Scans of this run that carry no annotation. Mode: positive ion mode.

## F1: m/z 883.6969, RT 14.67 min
          m/e Rel. Int. [%]
      200.955           2.0
      226.952           3.6
      519.388           1.4
      771.672           2.5
      773.669           1.4
      783.690           2.1
      881.704          27.9
      883.700         100.0

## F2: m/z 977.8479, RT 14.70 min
          m/e Rel. Int. [%]
      158.968           1.4
      179.002           1.7
      200.951           2.4
      226.952           3.9
      937.861           3.1
      938.862           5.8
      939.866           2.0
      977.853         100.0

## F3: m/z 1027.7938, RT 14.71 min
          m/e Rel. Int. [%]
      200.951           6.0
      226.952           7.2
      249.078           6.6
      311.311           5.0
     1023.855           4.2
     1025.802          66.0
     1027.799         100.0

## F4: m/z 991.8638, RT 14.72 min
          m/e Rel. Int. [%]
      200.953           3.7
      226.952           5.8
      940.852           3.8
      991.868         100.0

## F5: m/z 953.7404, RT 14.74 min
          m/e Rel. Int. [%]
      158.965           1.4
      179.002           2.1
      193.054           1.5
      226.951           2.2
      277.147           2.3
      279.149           0.9
      297.297           1.0
      311.313           1.9
      315.305           0.9
      329.324           1.1
      432.288           0.9
      445.333           1.2
      446.335           1.1
      529.427           1.3
      530.432           1.6
      949.814           1.6
      950.836           0.9
      953.744         100.0

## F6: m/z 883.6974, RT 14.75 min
          m/e Rel. Int. [%]
      200.953           1.8
      226.951           1.5
      267.106           1.6
      404.913           1.4
      520.387           1.7
      772.671           2.4
      783.688           2.5
      881.703          21.9
      883.700         100.0

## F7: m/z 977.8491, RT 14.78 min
          m/e Rel. Int. [%]
      158.964           2.2
      179.003           1.7
      200.952           2.5
      226.951           3.6
      937.860           1.8
      938.862           3.0
      939.857           2.5
      977.852         100.0

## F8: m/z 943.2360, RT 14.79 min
          m/e Rel. Int. [%]
      179.004          11.0
      237.079          50.3
      238.080          13.5
      267.000          10.6
      281.051          32.5
      282.051          10.7
      283.048          14.3
      341.017          37.6
      342.019          19.0
      343.015          16.1
      355.070          70.0
      356.069          33.8
      357.068          25.6
      371.102          11.0
      429.090          27.2
      430.088          13.2
      431.088          12.3
      943.239         100.0

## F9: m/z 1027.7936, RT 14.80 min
          m/e Rel. Int. [%]
      158.965           3.6
      200.955           4.9
      226.950           5.3
      297.296           3.6
     1023.854           4.1
     1024.875           3.6
     1025.802          52.2
     1027.800         100.0

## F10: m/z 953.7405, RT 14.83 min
          m/e Rel. Int. [%]
      179.001           2.1
      193.054           2.9
      200.953           1.5
      226.952           2.2
      277.146           1.4
      297.298           2.1
      298.298           1.7
      311.312           2.5
      381.392           1.4
      431.280           1.4
      445.336           1.7
      447.333           1.4
      529.426           1.7
      530.426           1.5
      531.430           1.1
      547.437           1.2
      949.239           1.2
      953.743         100.0

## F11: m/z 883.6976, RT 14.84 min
          m/e Rel. Int. [%]
      200.953           2.0
      226.951           2.7
      237.081           2.1
      489.988           2.5
      529.427           1.6
      530.433           2.1
      771.668           2.1
      772.672           1.6
      783.688           2.5
      881.704          33.2
      883.700         100.0

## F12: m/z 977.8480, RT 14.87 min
          m/e Rel. Int. [%]
      158.965           1.6
      200.952           2.7
      226.952           2.6
      572.862           1.4
      937.860           2.9
      938.863           5.0
      939.864           1.8
      977.853         100.0

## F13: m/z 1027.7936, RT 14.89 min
          m/e Rel. Int. [%]
      200.953           5.5
     1025.800          65.5
     1027.799         100.0

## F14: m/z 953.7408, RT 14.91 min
          m/e Rel. Int. [%]
      179.001           1.6
      193.054           1.2
      200.954           1.1
      226.952           1.2
      297.298           5.0
      298.299           1.2
      311.313           2.1
      312.311           1.3
      315.308           1.3
      432.290           1.0
      445.335           1.6
      446.337           1.3
      478.883           1.1
      529.427           1.7
      530.428           1.0
      548.438           0.9
      951.841           1.0
      953.743         100.0

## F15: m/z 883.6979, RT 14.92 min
          m/e Rel. Int. [%]
      158.965           1.7
      200.954           1.8
      226.951           3.3
      478.880           1.6
      530.429           1.4
      772.676           3.3
      881.706          32.2
      883.700         100.0

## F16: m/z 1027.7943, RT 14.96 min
          m/e Rel. Int. [%]
      158.966           3.5
      200.953           7.2
      226.952           6.8
      297.296           5.2
     1024.871           5.1
     1025.799          59.2
     1027.798         100.0

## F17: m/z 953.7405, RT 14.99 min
          m/e Rel. Int. [%]
      179.002           1.7
      193.053           1.4
      200.953           1.6
      263.093           1.1
      267.037           1.2
      277.150           1.4
      297.298           3.3
      298.300           1.2
      311.314           2.3
      315.307           1.5
      329.322           1.5
      431.282           1.2
      445.336           1.2
      529.428           1.3
      530.430           1.6
      531.431           1.4
      950.823           1.7
      953.745         100.0

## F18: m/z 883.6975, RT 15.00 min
          m/e Rel. Int. [%]
      226.952           2.7
      771.664           2.1
      881.703          29.9
      883.701         100.0

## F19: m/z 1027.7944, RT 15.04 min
          m/e Rel. Int. [%]
      200.954           6.2
      226.953           8.9
      249.080           5.4
      603.483           4.1
     1022.863           5.4
     1023.861           5.7
     1025.803          62.2
     1027.798         100.0

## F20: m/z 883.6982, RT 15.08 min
          m/e Rel. Int. [%]
      200.954           2.3
      226.955           1.8
      529.429           1.5
      773.670           2.1
      783.683           1.5
      790.685           1.9
      881.705          33.4
      883.701         100.0

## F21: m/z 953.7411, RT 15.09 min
          m/e Rel. Int. [%]
      158.965           1.4
      193.053           1.7
      200.955           1.7
      226.951           1.9
      253.017           1.2
      263.095           1.5
      267.034           1.2
      297.296           3.8
      311.313           2.1
      315.306           1.7
      337.114           1.1
      445.336           1.7
      446.334           1.9
      447.337           1.4
      529.428           3.0
      530.430           1.4
      949.820           1.8
      953.744         100.0

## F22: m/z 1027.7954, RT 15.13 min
          m/e Rel. Int. [%]
      158.966           6.6
      200.954           6.8
      226.953           7.9
      249.079           6.6
      418.264           5.9
     1023.867           7.4
     1025.802          63.6
     1027.799         100.0

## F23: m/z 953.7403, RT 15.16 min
          m/e Rel. Int. [%]
      179.002           1.7
      193.055           1.1
      200.954           1.1
      226.951           2.4
      263.093           1.2
      264.097           1.0
      297.296           4.6
      298.301           2.1
      311.311           2.3
      315.307           1.0
      432.281           1.5
      445.335           1.5
      446.334           2.0
      529.428           2.3
      530.432           2.3
      531.427           1.4
      949.818           1.8
      953.744         100.0

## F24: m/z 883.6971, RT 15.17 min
          m/e Rel. Int. [%]
      158.966           1.9
      200.954           2.0
      226.953           2.9
      772.674           2.7
      783.690           1.9
      881.704          31.3
      883.701         100.0

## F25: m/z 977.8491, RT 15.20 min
          m/e Rel. Int. [%]
      147.068           2.0
      158.966           2.1
      179.003           2.0
      200.954           1.9
      207.035           2.4
      221.086           2.8
      226.953           3.3
      281.050           3.7
      282.051           2.2
      341.015           2.9
      355.071           4.0
      415.034           1.5
      429.086           2.2
      937.862           4.4
      938.861           5.9
      939.861           2.1
      977.853         100.0

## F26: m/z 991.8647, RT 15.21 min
          m/e Rel. Int. [%]
      158.965           5.1
      200.952           4.6
      226.952           6.4
      938.868           3.9
      986.232           5.3
      987.233          11.8
      988.230           9.8
      991.869         100.0

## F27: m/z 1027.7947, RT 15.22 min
          m/e Rel. Int. [%]
      200.954           4.8
      226.952           6.6
     1023.860           6.5
     1025.802          63.2
     1027.800         100.0

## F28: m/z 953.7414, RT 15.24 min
          m/e Rel. Int. [%]
      158.966           1.2
      179.004           1.0
      193.055           1.2
      200.954           1.0
      226.952           2.2
      237.079           1.0
      297.296           3.6
      311.312           1.8
      315.309           1.2
      431.281           1.0
      445.335           1.9
      529.427           1.6
      530.430           1.5
      697.618           1.3
      950.827           1.1
      951.729           1.1
      951.823           1.0
      953.743         100.0

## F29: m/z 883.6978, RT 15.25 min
          m/e Rel. Int. [%]
      200.953           2.5
      520.386           1.6
      530.429           2.0
      771.680           2.1
      783.685           2.5
      881.705          28.3
      881.798           2.1
      883.701         100.0

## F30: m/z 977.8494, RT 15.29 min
          m/e Rel. Int. [%]
      147.069           2.5
      158.966           2.7
      200.954           3.0
      207.033           3.7
      221.085           6.7
      226.954           3.3
      281.052          11.4
      282.050           4.0
      299.062           2.7
      341.017           8.3
      355.069           7.6
      356.071           2.5
      359.027           3.0
      415.036           2.7
      429.089           4.7
      938.864           4.8
      940.852           2.6
      977.853         100.0

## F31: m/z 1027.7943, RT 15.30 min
          m/e Rel. Int. [%]
      158.966           4.8
      200.953           4.9
      226.952           9.3
      297.294           6.6
      417.262           4.1
      771.677           4.3
      783.695           4.8
     1025.802          63.8
     1027.800         100.0

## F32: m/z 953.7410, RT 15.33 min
          m/e Rel. Int. [%]
      179.003           2.7
      193.053           1.5
      200.953           2.6
      226.951           2.4
      277.146           2.1
      297.298           3.0
      298.302           1.3
      311.313           2.0
      329.319           1.0
      381.392           1.5
      431.285           1.0
      519.317           1.0
      529.430           2.7
      530.433           1.6
      698.616           1.0
      950.822           1.4
      951.868           1.1
      953.744         100.0

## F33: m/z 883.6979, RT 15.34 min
          m/e Rel. Int. [%]
      200.955           1.7
      226.955           1.5
      478.880           1.3
      773.675           1.4
      783.691           4.0
      881.703          22.8
      883.701         100.0

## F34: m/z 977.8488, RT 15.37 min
          m/e Rel. Int. [%]
      147.069           2.9
      207.034           3.3
      221.085           6.6
      222.087           1.9
      223.085           2.1
      226.951           1.9
      281.051           8.2
      341.018           8.2
      342.016           2.7
      343.014           2.8
      355.069           7.0
      415.036           2.1
      429.087           6.8
      937.857           3.0
      938.867           5.1
      939.858           3.1
      940.870           1.9
      977.853         100.0

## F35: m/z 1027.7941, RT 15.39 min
          m/e Rel. Int. [%]
      200.952           6.8
      226.953           7.4
      297.296           5.1
      298.301           4.2
      311.314           3.5
      312.312           3.8
     1022.861           3.9
     1025.800          53.8
     1027.799         100.0

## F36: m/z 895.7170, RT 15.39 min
          m/e Rel. Int. [%]
      158.967           5.4
      200.952           8.6
      226.951           6.2
      783.694           4.8
      784.693          13.2
      785.692          14.4
      786.685           4.4
      895.721         100.0

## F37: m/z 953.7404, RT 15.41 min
          m/e Rel. Int. [%]
      179.002           1.5
      200.954           1.7
      226.952           1.2
      263.097           1.1
      297.296           4.4
      298.302           1.6
      311.314           2.3
      315.308           1.7
      372.317           1.1
      445.330           1.1
      529.426           1.2
      530.429           1.0
      531.428           1.1
      547.440           1.5
      698.619           1.4
      950.829           1.1
      951.722           1.2
      953.745         100.0

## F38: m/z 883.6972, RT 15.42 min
          m/e Rel. Int. [%]
      200.953           1.9
      216.940           1.5
      226.950           3.2
      614.853           1.7
      771.672           1.7
      783.689           3.5
      881.703          27.6
      883.700         100.0

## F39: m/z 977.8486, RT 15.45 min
          m/e Rel. Int. [%]
      147.068           3.0
      164.988           2.3
      179.002           3.0
      207.034           2.3
      221.085           6.1
      226.954           2.3
      281.051           6.7
      282.051           2.6
      299.062           2.7
      341.018           8.1
      342.016           2.0
      355.068           6.3
      415.036           2.6
      475.004           2.5
      504.108           2.0
      937.861           2.8
      938.863           3.3
      977.853         100.0

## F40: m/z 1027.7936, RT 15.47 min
          m/e Rel. Int. [%]
      158.966           5.3
      226.954           7.2
      615.500           4.9
     1022.861           5.4
     1023.857           4.4
     1025.802          61.6
     1027.800         100.0

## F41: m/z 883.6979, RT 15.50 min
          m/e Rel. Int. [%]
      200.953           3.1
      226.952           3.4
      530.431           1.5
      772.667           1.8
      783.692           1.9
      881.705          30.1
      883.701         100.0

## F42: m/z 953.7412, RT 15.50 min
          m/e Rel. Int. [%]
      179.002           1.6
      193.054           2.4
      200.952           2.1
      226.953           1.6
      241.234           1.3
      267.039           1.3
      297.298           3.9
      298.298           1.3
      311.312           2.3
      315.304           1.5
      445.332           2.3
      529.427           2.4
      530.430           1.8
      531.431           2.0
      949.816           1.2
      950.831           1.8
      951.816           1.5
      953.744         100.0

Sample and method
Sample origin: Streptomyces
MS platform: Bruker maXis ESI Quadrupole TOF
This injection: medium: YPM agar; extract: methanol, solid phase extraction; material: agar culture extract
